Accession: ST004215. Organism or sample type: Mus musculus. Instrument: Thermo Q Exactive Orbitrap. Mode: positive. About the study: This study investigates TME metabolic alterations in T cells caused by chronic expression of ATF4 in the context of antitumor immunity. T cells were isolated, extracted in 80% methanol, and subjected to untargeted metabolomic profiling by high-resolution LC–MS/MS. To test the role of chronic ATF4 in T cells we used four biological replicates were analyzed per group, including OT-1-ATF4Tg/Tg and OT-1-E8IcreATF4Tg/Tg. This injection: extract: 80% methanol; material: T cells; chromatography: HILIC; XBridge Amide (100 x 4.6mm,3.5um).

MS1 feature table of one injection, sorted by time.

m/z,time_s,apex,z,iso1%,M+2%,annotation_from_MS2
545.018,753,8.6e5,1,19,-,
64.016,755,1.1e8,1,2,-,
351.001,755,1.1e8,1,9,2,
515.007,755,4.4e7,-,-,-,
679.012,755,1.6e7,1,18,4,
761.014,755,1.0e7,1,20,5,
228.022,755,7.9e6,-,-,-,
526.988,755,5.1e6,2,32,-,
567.989,755,4.7e6,1,6,-,
784.976,755,2.7e6,1,22,-,
720.014,755,1.8e6,2,47,-,
866.979,755,1.6e6,1,22,-,
731.994,755,1.5e6,1,10,-,
844.020,755,1.4e6,-,-,-,
813.997,755,1.1e6,-,-,-,
187.045,755,1.0e6,-,-,-,
206.040,755,9.8e5,-,-,-,
104.989,756,8.9e5,-,-,-,
608.991,758,3.3e6,-,-,-,
485.986,758,1.9e6,-,-,-,
186.988,758,1.9e6,-,-,-,
802.016,758,1.3e6,1,16,-,
609.492,758,1.1e6,-,-,-,
105.042,759,5.7e7,1,5,-,
843.017,759,6.7e6,-,-,-,
516.011,759,5.3e6,-,-,-,
556.008,759,1.5e6,-,-,-,
187.004,759,1.5e6,-,-,-,
269.014,759,1.1e6,-,-,-,
638.513,759,1.1e6,-,-,-,
104.992,761,1.4e8,1,2,-,
598.014,761,4.2e6,-,-,-,
147.022,761,2.3e6,-,-,-,
64.016,763,1.1e8,-,-,-,
638.011,763,2.9e6,-,-,-,
64.016,768,7.7e7,-,-,-,
226.988,768,1.1e7,-,-,-,
128.953,769,2.0e7,1,1,-,
62.982,769,2.1e6,-,-,-,
106.972,769,1.7e6,-,-,-,
294.938,769,1.2e6,-,-,-,
250.949,769,1.0e6,-,-,-,
64.016,771,4.0e7,-,-,-,
133.105,771,3.6e6,-,-,-,
210.956,771,1.0e6,-,-,-,
89.107,773,3.0e6,-,-,-,
79.990,773,2.0e6,-,-,-,
529.985,773,1.1e6,-,-,-,
72.081,774,2.2e6,1,4,-,
122.081,774,1.8e6,-,-,-,
83.060,776,4.2e6,-,-,-,
508.002,776,8.8e5,1,13,-,
90.055,778,1.3e6,-,-,-,
146.165,781,7.0e6,-,-,-,spermidine; C7H19N3 [M+H]+
120.966,781,1.9e6,-,-,-,
144.927,781,1.0e6,-,-,-,
64.016,783,1.5e7,-,-,-,
133.105,783,4.6e6,-,-,-,
83.060,783,4.0e6,-,-,-,
147.113,783,2.8e6,-,-,-,
89.107,788,2.7e6,-,-,-,
64.016,789,9.6e6,-,-,-,
502.002,791,2.3e6,1,12,4,
79.990,791,1.4e6,-,-,-,
506.957,791,1.1e6,1,10,4,
79.990,798,1.4e6,1,3,-,
83.060,799,4.4e6,-,-,-,
147.113,801,2.9e6,-,-,-,
89.107,801,2.1e6,-,-,-,
122.081,801,1.8e6,-,-,-,
123.055,806,1.1e6,-,-,-,C6H6N2O [M+H]+
613.158,816,1.9e6,1,24,9,
79.990,816,1.3e6,-,-,-,
123.055,818,1.1e6,-,-,-,C6H6N2O [M+H]+
146.165,824,4.7e6,-,-,-,spermidine; C7H19N3 [M+H]+
147.113,824,3.0e6,-,-,-,
150.058,824,2.1e6,-,-,-,Methionine; C5H11NO2S [M+H]+
188.176,824,1.8e6,-,-,-,N1-Acetylspermidine; C9H21N3O [M+H]+
483.991,824,1.2e6,1,10,3,
79.990,829,1.4e6,-,-,-,
146.165,831,4.5e6,-,-,-,spermidine; C7H19N3 [M+H]+
83.060,831,4.1e6,-,-,-,
150.058,831,1.9e6,-,-,-,Methionine; C5H11NO2S [M+H]+
166.086,833,6.0e6,-,-,-,C9H12NO2+
147.113,833,2.8e6,-,-,-,
123.055,833,1.2e6,-,-,-,C6H6N2O [M+H]+
122.081,836,1.7e6,-,-,-,
83.060,840,4.1e6,-,-,-,
86.096,840,3.0e6,-,-,-,
90.055,840,1.6e6,-,-,-,
124.087,843,1.2e6,-,-,-,
133.105,845,4.8e6,-,-,-,
86.096,845,3.1e6,-,-,-,
146.081,845,1.4e6,-,-,-,
523.997,846,1.2e6,1,12,4,
123.055,851,1.1e6,-,-,-,C6H6N2O [M+H]+
119.090,851,9.5e5,-,-,-,
79.990,858,1.4e6,-,-,-,
129.102,858,9.3e5,-,-,-,
146.165,860,5.3e6,-,-,-,spermidine; C7H19N3 [M+H]+
83.060,860,4.2e6,-,-,-,
86.096,865,3.1e6,-,-,-,
122.081,865,1.7e6,-,-,-,
119.090,865,8.9e5,-,-,-,
86.096,877,2.9e6,-,-,-,
125.071,877,9.4e5,-,-,-,
64.016,880,2.1e6,-,-,-,
89.107,880,1.6e6,-,-,-,
79.990,880,1.4e6,-,-,-,
122.081,887,1.7e6,-,-,-,
90.055,890,1.4e6,-,-,-,
86.096,897,2.8e6,-,-,-,
79.990,897,1.3e6,-,-,-,
81.045,899,1.4e6,-,-,-,
123.055,907,1.1e6,-,-,-,C6H6N2O [M+H]+
83.060,909,3.7e6,-,-,-,
86.096,919,2.9e6,-,-,-,
122.081,919,1.8e6,-,-,-,
90.055,919,1.6e6,-,-,-,
74.060,919,8.7e5,-,-,-,
79.990,920,1.2e6,-,-,-,
146.165,922,5.1e6,-,-,-,spermidine; C7H19N3 [M+H]+
125.071,924,1.1e6,-,-,-,
123.055,924,1.1e6,-,-,-,C6H6N2O [M+H]+
86.096,929,2.9e6,-,-,-,
81.045,929,1.3e6,-,-,-,
83.060,932,3.3e6,-,-,-,
83.060,936,4.0e6,-,-,-,
146.165,939,3.2e6,-,-,-,spermidine; C7H19N3 [M+H]+
90.055,939,1.5e6,-,-,-,
119.090,939,9.0e5,-,-,-,
81.045,941,1.5e6,-,-,-,
64.016,946,1.7e6,-,-,-,
116.071,949,8.7e5,-,-,-,C5H10NO2+
157.170,951,3.9e7,1,10,-,
166.086,951,7.6e6,1,9,-,C9H11NO2 [M+H]+
133.105,951,5.5e6,-,-,-,
86.096,951,3.4e6,-,-,-,
147.113,951,3.1e6,-,-,-,
150.058,951,2.3e6,-,-,-,Methionine; C5H11NO2S [M+H]+
122.081,951,1.8e6,-,-,-,
90.055,951,1.6e6,-,-,-,
130.086,951,9.4e5,-,-,-,
119.090,951,8.8e5,-,-,-,
79.990,954,1.1e6,-,-,-,
89.107,957,9.4e5,-,-,-,
64.016,963,1.3e6,-,-,-,
79.990,963,1.2e6,-,-,-,
81.045,964,1.3e6,-,-,-,
125.071,964,1.1e6,-,-,-,
124.087,964,9.2e5,-,-,-,
146.165,973,3.7e6,-,-,-,spermidine; C7H19N3 [M+H]+
122.081,973,1.6e6,-,-,-,
79.990,976,1.2e6,-,-,-,
89.107,976,1.2e6,-,-,-,
86.096,981,3.1e6,-,-,-,
122.081,981,1.7e6,-,-,-,
119.090,981,8.8e5,-,-,-,
83.060,998,3.6e6,-,-,-,
119.090,999,9.1e5,-,-,-,
79.990,1003,1.2e6,-,-,-,
90.055,1004,1.6e6,-,-,-,
89.107,1004,1.2e6,-,-,-,
129.102,1004,8.6e5,-,-,-,
150.058,1006,2.0e6,-,-,-,Methionine; C5H11NO2S [M+H]+
122.081,1006,1.6e6,-,-,-,
116.071,1006,8.9e5,-,-,-,C5H10NO2+
125.071,1015,1.1e6,-,-,-,
175.119,1018,4.4e6,1,6,-,Arginine; C6H14N4O2 [M+H]+
81.045,1021,1.2e6,-,-,-,
86.096,1025,3.0e6,-,-,-,
79.990,1026,1.2e6,-,-,-,
123.055,1030,1.1e6,-,-,-,C6H6N2O [M+H]+
125.071,1031,1.2e6,-,-,-,
86.096,1033,3.1e6,-,-,-,
122.081,1033,1.8e6,-,-,-,
74.060,1035,9.4e5,-,-,-,
146.165,1036,5.2e6,-,-,-,spermidine; C7H19N3 [M+H]+
79.990,1036,1.2e6,-,-,-,
123.055,1036,1.1e6,-,-,-,C6H6N2O [M+H]+
150.058,1041,2.1e6,-,-,-,Methionine; C5H11NO2S [M+H]+
79.990,1047,1.2e6,-,-,-,
89.107,1047,1.1e6,-,-,-,
122.081,1048,1.6e6,-,-,-,
123.055,1050,1.1e6,-,-,-,C6H6N2O [M+H]+
86.096,1062,3.3e6,-,-,-,
72.081,1062,1.8e6,-,-,-,
90.055,1062,1.6e6,1,4,-,
89.107,1062,1.5e6,-,-,-,
125.071,1062,1.3e6,-,-,-,
90.055,1075,1.5e6,-,-,-,
81.045,1075,1.2e6,-,-,-,
123.055,1075,1.2e6,-,-,-,C6H6N2O [M+H]+
83.060,1077,3.7e6,-,-,-,
122.081,1077,1.6e6,-,-,-,
119.090,1077,8.6e5,-,-,-,
83.060,1082,4.0e6,-,-,-,
74.060,1082,1.0e6,-,-,-,
90.055,1084,1.4e6,-,-,-,
79.990,1084,1.2e6,-,-,-,
129.102,1090,8.6e5,-,-,-,
79.990,1095,1.4e6,-,-,-,
64.016,1095,9.4e5,-,-,-,
184.073,1097,1.6e6,1,5,-,C5H15NO4P [M]+
132.102,1099,7.2e7,-,-,-,C6H14NO2+
90.055,1100,1.4e6,-,-,-,
86.096,1102,2.7e6,-,-,-,
89.107,1102,1.9e6,-,-,-,
74.060,1102,1.1e6,-,-,-,
123.055,1102,1.1e6,-,-,-,C6H6N2O [M+H]+
119.090,1102,9.4e5,-,-,-,
146.165,1104,7.2e6,-,-,-,spermidine; C7H19N3 [M+H]+
81.045,1104,1.3e6,-,-,-,
60.045,1106,9.1e5,-,-,-,
83.060,1107,4.2e6,-,-,-,
81.045,1114,1.2e6,-,-,-,
86.096,1116,2.5e6,-,-,-,
74.060,1121,1.2e6,-,-,-,
79.990,1122,1.4e6,-,-,-,
122.081,1124,1.3e6,-,-,-,
81.045,1124,1.3e6,-,-,-,
134.081,1124,1.0e6,-,-,-,
79.990,1131,1.5e6,-,-,-,
129.102,1133,1.1e6,-,-,-,
90.055,1138,1.2e6,-,-,-,
123.055,1139,9.0e5,-,-,-,C6H6N2O [M+H]+
74.096,1143,1.3e6,-,-,-,
86.096,1145,2.3e6,-,-,-,
74.096,1150,1.3e6,-,-,-,
83.060,1151,5.1e6,-,-,-,
90.055,1155,1.1e6,-,-,-,
74.060,1166,1.3e6,-,-,-,
123.055,1168,8.8e5,-,-,-,C6H6N2O [M+H]+
88.076,1168,8.6e5,-,-,-,
79.990,1177,1.7e6,-,-,-,
105.042,1177,9.8e5,-,-,-,
83.060,1180,4.8e6,-,-,-,
125.071,1182,1.6e6,-,-,-,
79.990,1183,1.6e6,-,-,-,
89.107,1183,1.4e6,-,-,-,
83.060,1185,5.6e6,-,-,-,
74.096,1185,1.5e6,-,-,-,
81.045,1185,1.4e6,-,-,-,
88.076,1185,9.6e5,-,-,-,
89.107,1190,1.2e6,-,-,-,
90.055,1192,9.6e5,-,-,-,
89.107,1195,1.5e6,-,-,-,
79.990,1197,1.5e6,1,2,-,
133.105,1201,3.2e6,-,-,-,
79.990,1202,1.5e6,1,2,-,
83.060,1204,5.9e6,-,-,-,
129.102,1204,1.4e6,-,-,-,
146.081,1206,3.0e6,-,-,-,
81.045,1206,1.3e6,-,-,-,
88.076,1206,1.0e6,-,-,-,
203.223,1209,1.3e6,1,10,-,Spermine; C10H26N4 [M+H]+
129.102,1212,9.0e5,-,-,-,
74.096,1219,2.1e6,-,-,-,
146.165,1223,1.1e7,-,-,-,spermidine; C7H19N3 [M+H]+
90.091,1223,1.1e6,-,-,-,
74.096,1224,2.1e6,-,-,-,
88.076,1224,1.2e6,-,-,-,
89.107,1233,1.5e6,-,-,-,
171.149,1242,1.5e6,1,9,-,C9H19N2O+
123.055,1242,1.1e6,-,-,-,C6H6N2O [M+H]+
74.060,1245,1.8e6,-,-,-,
84.081,1245,1.4e6,-,-,-,
60.045,1247,1.7e6,-,-,-,
74.096,1248,2.2e6,-,-,-,
167.118,1248,1.9e6,1,9,-,
123.055,1267,8.8e5,-,-,-,C6H6N2O [M+H]+
74.096,1271,2.1e6,-,-,-,
83.060,1275,1.9e6,-,-,-,
89.107,1275,1.1e6,-,-,-,
123.055,1283,9.3e5,-,-,-,
89.107,1294,1.0e6,-,-,-,
79.990,1301,8.9e5,-,-,-,
88.076,1304,1.0e6,-,-,-,
123.055,1306,8.6e5,-,-,-,C6H6N2O [M+H]+
125.071,1311,1.1e6,-,-,-,
123.055,1311,8.9e5,-,-,-,C6H6N2O [M+H]+
167.118,1320,1.7e6,1,8,-,
74.096,1321,2.1e6,-,-,-,
83.060,1327,2.1e6,-,-,-,
74.096,1332,2.0e6,-,-,-,
118.086,1334,5.2e6,-,-,-,
167.118,1334,1.7e6,-,-,-,
88.076,1334,9.7e5,-,-,-,
90.091,1334,8.7e5,-,-,-,
74.096,1337,1.7e6,-,-,-,
74.096,1342,1.8e6,-,-,-,
83.060,1356,2.5e6,-,-,-,
79.990,1358,9.9e5,-,-,-,
83.060,1369,2.4e6,-,-,-,
74.096,1371,2.1e6,-,-,-,
88.076,1371,8.8e5,-,-,-,
79.990,1374,1.1e6,-,-,-,
83.060,1386,2.8e6,-,-,-,
79.990,1386,1.1e6,-,-,-,
132.102,1390,1.3e7,-,-,-,
74.096,1417,2.0e6,-,-,-,
167.118,1417,1.3e6,-,-,-,
74.060,1420,1.1e6,-,-,-,
146.165,1422,9.7e6,-,-,-,spermidine; C7H19N3 [M+H]+
79.990,1424,1.2e6,-,-,-,
83.060,1431,2.8e6,-,-,-,
83.060,1469,3.4e6,-,-,-,
74.096,1470,1.7e6,-,-,-,
74.060,1474,1.1e6,-,-,-,
79.990,1476,1.5e6,1,2,-,
167.118,1476,1.2e6,-,-,-,
88.112,1476,8.7e5,-,-,-,C5H14N+
81.045,1478,1.6e6,-,-,-,
83.060,1483,1.8e7,-,-,-,
81.045,1483,3.2e6,-,-,-,
122.096,1483,1.2e6,1,9,-,C8H12N+
95.060,1486,1.9e6,-,-,-,
124.087,1488,1.6e6,-,-,-,
129.102,1490,1.2e6,-,-,-,C6H13N2O+
393.286,1495,2.6e6,1,20,3,
74.096,1497,3.6e6,-,-,-,
83.060,1500,3.8e7,1,5,-,
95.060,1501,4.1e6,-,-,-,C5H7N2+
167.118,1501,2.2e6,-,-,-,
124.087,1501,2.1e6,-,-,-,C6H10N3+
83.060,1502,4.1e7,1,5,-,
88.112,1502,1.4e6,1,6,-,C5H14N+
69.045,1503,9.7e5,-,-,-,
181.133,1503,2.2e6,1,11,-,C10H17N2O+
74.096,1504,5.1e6,-,-,-,
167.118,1504,2.0e6,1,9,-,
88.112,1504,1.5e6,1,6,-,C5H14N+
81.045,1505,6.1e6,-,-,-,
167.118,1507,1.9e6,-,-,-,
95.060,1509,5.2e6,-,-,-,C5H7N2+
393.285,1509,4.2e6,1,21,3,
84.064,1512,1.7e6,-,-,-,
84.081,1512,1.6e6,1,5,-,
74.096,1512,5.1e6,1,4,-,
167.118,1512,1.8e6,-,-,-,
147.113,1512,1.2e6,-,-,-,
81.045,1514,9.6e6,-,-,-,
124.087,1515,2.7e6,-,-,-,
90.091,1515,1.8e6,1,4,1,
74.060,1515,1.6e6,1,4,-,
83.060,1516,4.2e7,-,-,-,
81.045,1517,8.9e6,-,-,-,
393.285,1518,2.8e6,1,20,-,
95.060,1519,6.7e6,-,-,-,
124.087,1519,3.9e6,-,-,-,
83.060,1520,4.4e7,-,-,-,
95.060,1520,6.4e6,-,-,-,
74.096,1520,3.3e6,-,-,-,
90.091,1521,1.3e6,-,-,-,
83.060,1522,4.9e7,-,-,-,
125.071,1522,9.6e5,-,-,-,
167.118,1523,1.1e6,-,-,-,
81.045,1525,1.0e7,-,-,-,
124.087,1525,5.4e6,-,-,-,C6H10N3+
81.045,1526,1.0e7,-,-,-,
95.060,1526,7.6e6,-,-,-,C5H7N2+
84.064,1526,2.3e6,-,-,-,
125.071,1526,1.1e6,-,-,-,
79.990,1526,9.9e5,-,-,-,
90.091,1528,1.0e6,-,-,-,
132.102,1529,1.4e7,1,6,-,
74.096,1529,2.7e6,-,-,-,
74.060,1529,9.2e5,-,-,-,
83.060,1530,5.0e7,-,-,-,
81.045,1531,1.1e7,-,-,-,
79.990,1532,1.3e6,-,-,-,
83.060,1533,5.0e7,-,-,-,
125.071,1538,1.3e6,-,-,-,C6H9N2O+
124.087,1540,5.8e6,-,-,-,C6H10N3+
393.285,1540,3.1e6,1,20,3,
79.990,1540,1.6e6,-,-,-,
95.060,1540,7.7e6,-,-,-,
95.060,1543,8.2e6,-,-,-,
83.060,1543,5.2e7,-,-,-,
81.045,1544,1.1e7,-,-,-,
133.105,1544,1.0e6,-,-,-,
124.087,1545,6.1e6,-,-,-,C6H10N3+
84.064,1545,2.5e6,-,-,-,
393.285,1545,1.8e6,1,21,-,
74.096,1546,2.1e6,-,-,-,
81.045,1547,1.1e7,-,-,-,
83.060,1550,5.3e7,1,5,-,
95.060,1550,8.3e6,-,-,-,
81.045,1552,1.2e7,-,-,-,
133.105,1554,1.1e6,-,-,-,
79.990,1556,2.1e6,-,-,-,
393.285,1557,1.8e6,1,23,-,
95.060,1558,8.5e6,-,-,-,C5H7N2+
83.060,1558,5.1e7,-,-,-,
